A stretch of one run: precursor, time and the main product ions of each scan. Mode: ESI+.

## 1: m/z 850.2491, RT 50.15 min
strong (>30%): 815.1471 355.0287
medium (5-30%): 503.0634 371.0940 429.0731 445.1153 577.1402 281.0433 832.6768 814.0018 665.5862 340.9811 519.1553
weak (<5%): 266.8591 183.9778 297.1104 655.4489

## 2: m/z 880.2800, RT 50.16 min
strong (>30%): 817.1211 355.1093 357.0363 356.1364 445.1970 820.4751
medium (5-30%): 281.1924 373.1018 371.1470 431.0520 793.6350 505.3529 430.2498 821.5076 862.6600 447.1433 282.0685 579.2646

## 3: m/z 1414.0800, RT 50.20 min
strong (>30%): 707.5632 706.5625 708.5486
medium (5-30%): 721.5762 722.5629 720.5624 1355.0375 890.6467
weak (<5%): 891.7087

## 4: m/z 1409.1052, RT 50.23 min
strong (>30%): 890.6311 889.6580 706.5719 707.5819 704.6001 703.5980
medium (5-30%): 721.5621 720.6364
weak (<5%): 891.4359

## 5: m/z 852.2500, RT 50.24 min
strong (>30%): 817.1833 355.0278
medium (5-30%): 357.0961 356.1352 667.6394 505.1661 816.1377 834.6028 445.0717 371.1982 579.1015 373.0976 447.0772 431.1381 281.1038 807.5184 833.7357 653.4810

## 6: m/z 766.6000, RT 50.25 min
strong (>30%): 625.5837 707.5646 184.0332
medium (5-30%): 496.3828 708.6044 748.6550 624.6406 583.6230 623.6167 734.6713
weak (<5%): 749.5266

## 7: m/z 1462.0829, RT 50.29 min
strong (>30%): 757.6387 756.6309 706.6096 707.5919
medium (5-30%): 770.6582 720.6342 771.7055 721.6926 1404.2589 940.7396 939.7377 890.7699
weak (<5%): 889.7423

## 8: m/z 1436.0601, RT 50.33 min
strong (>30%): 730.5635 706.5585 729.5800
medium (5-30%): 728.5464 720.5522 744.6096 889.6272 670.5433
weak (<5%): 1377.1824 913.7014 721.6681 669.4550

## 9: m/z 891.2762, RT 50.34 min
strong (>30%): 707.5798 706.6284 708.5795
medium (5-30%): 729.6564 873.6107 728.5549 832.4371 831.2748
weak (<5%): 872.7074 721.5968 183.9907 792.6750

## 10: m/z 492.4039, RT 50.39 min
strong (>30%): 264.2688 149.0234 236.2370 184.0732
medium (5-30%): 252.2683 282.2788 254.2466
weak (<5%): 473.5617 247.8857 255.8960 244.7747 167.9938 105.8616 145.0279 206.2614

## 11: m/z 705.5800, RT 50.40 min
strong (>30%): 184.0604 687.5186
medium (5-30%): 651.4094 484.2776 696.5616 462.4941 644.4691 661.4215 332.0634 564.6121 575.2969 670.0771 646.4673
weak (<5%): 314.7703 647.3964

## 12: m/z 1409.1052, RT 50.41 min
strong (>30%): 889.6266 706.5853 703.6371
medium (5-30%): 720.5986 888.9666

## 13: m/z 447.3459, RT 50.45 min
strong (>30%): 289.1263 141.0530 307.1639
medium (5-30%): 85.0826 99.0667 148.9462
weak (<5%): 431.1222

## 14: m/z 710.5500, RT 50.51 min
strong (>30%): 184.0731 186.0775 185.0768
medium (5-30%): 187.0808 124.9998

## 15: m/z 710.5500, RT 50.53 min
strong (>30%): 184.0213 186.0352 185.0372
medium (5-30%): 187.0253 665.5078
weak (<5%): 188.0073

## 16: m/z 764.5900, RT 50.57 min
strong (>30%): 706.5565 623.5148
medium (5-30%): 184.0056 746.5626

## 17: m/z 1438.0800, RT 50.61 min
strong (>30%): 732.6039 706.6177
medium (5-30%): 746.6300 720.6371 1379.1139 915.6383 889.6598
weak (<5%): 733.2938

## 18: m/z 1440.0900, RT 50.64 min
strong (>30%): 733.6425 707.6041 734.6311 706.6031 732.6268 708.5813
medium (5-30%): 747.6559 721.6641 1381.1847 748.7362 720.6519 746.6920 916.8047 722.6011 890.7423
weak (<5%): 917.6775

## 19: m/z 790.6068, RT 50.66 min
strong (>30%): 605.5868 649.5756
medium (5-30%): 732.6372 184.0309 772.6328

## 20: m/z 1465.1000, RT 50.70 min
strong (>30%): 732.6089 733.5951
medium (5-30%): 746.6237 747.6039 916.7223 1406.1719 915.8021

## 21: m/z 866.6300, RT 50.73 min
strong (>30%): 848.6176 681.6620 807.5858
medium (5-30%): 849.6003 806.6379 808.7701 184.0950 593.7074 830.5300 805.8851 683.4873 542.6589 750.6117 765.6737 834.7991 736.5399 746.5215 677.5516

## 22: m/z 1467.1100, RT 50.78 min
strong (>30%): 733.5801 734.5786 732.6075 735.5676
medium (5-30%): 747.5706 748.5845 1408.1989 749.6696 917.6399 746.6138 916.6407
weak (<5%): 918.6559

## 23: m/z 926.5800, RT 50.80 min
strong (>30%): 908.4852 867.5171 866.5615
medium (5-30%): 602.6639 868.3778 584.8024 891.5520 890.7852 479.4866 799.4778 828.6537 610.3779 807.4745 909.6403 871.6375 710.3966 794.8219 806.6722

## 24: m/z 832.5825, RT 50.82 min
strong (>30%): 184.0238 772.5570
medium (5-30%): 814.5297 355.0343 647.6717 773.5500 771.4746

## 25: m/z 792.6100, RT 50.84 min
strong (>30%): 774.5831 651.5918 184.0482 607.6091 734.6195 733.5928
medium (5-30%): 732.7057 623.5837 775.5728 606.6559 650.5970 609.5095 756.6294 524.3825 510.4759
weak (<5%): 605.7185 649.6808 522.4724

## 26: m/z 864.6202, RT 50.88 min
strong (>30%): 806.7010 679.6160 846.6722 804.5789
medium (5-30%): 184.0290 651.5344 540.7188 805.6610 849.1005 681.5012 847.8164 728.4680 748.0214 828.5240
weak (<5%): 702.5934 552.3559 736.6290

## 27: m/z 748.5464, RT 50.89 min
strong (>30%): 183.9741 730.5796 688.4872 689.5183
medium (5-30%): 565.5771 564.5405

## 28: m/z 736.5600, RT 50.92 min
strong (>30%): 184.0733 186.0777 185.0770
medium (5-30%): 187.0811

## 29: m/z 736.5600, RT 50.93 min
strong (>30%): 184.0250 185.9913 184.9853
medium (5-30%): 187.0266 677.4720
weak (<5%): 718.4042

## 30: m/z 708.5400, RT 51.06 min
strong (>30%): 184.0732
medium (5-30%): 185.0768 186.0776

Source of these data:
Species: Mus musculus
Instrument: LTQ Orbitrap Velos
Preparation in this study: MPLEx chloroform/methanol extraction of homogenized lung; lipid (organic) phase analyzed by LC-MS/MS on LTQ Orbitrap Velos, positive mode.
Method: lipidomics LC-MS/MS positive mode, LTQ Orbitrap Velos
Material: lung
Time: 7 days
Project: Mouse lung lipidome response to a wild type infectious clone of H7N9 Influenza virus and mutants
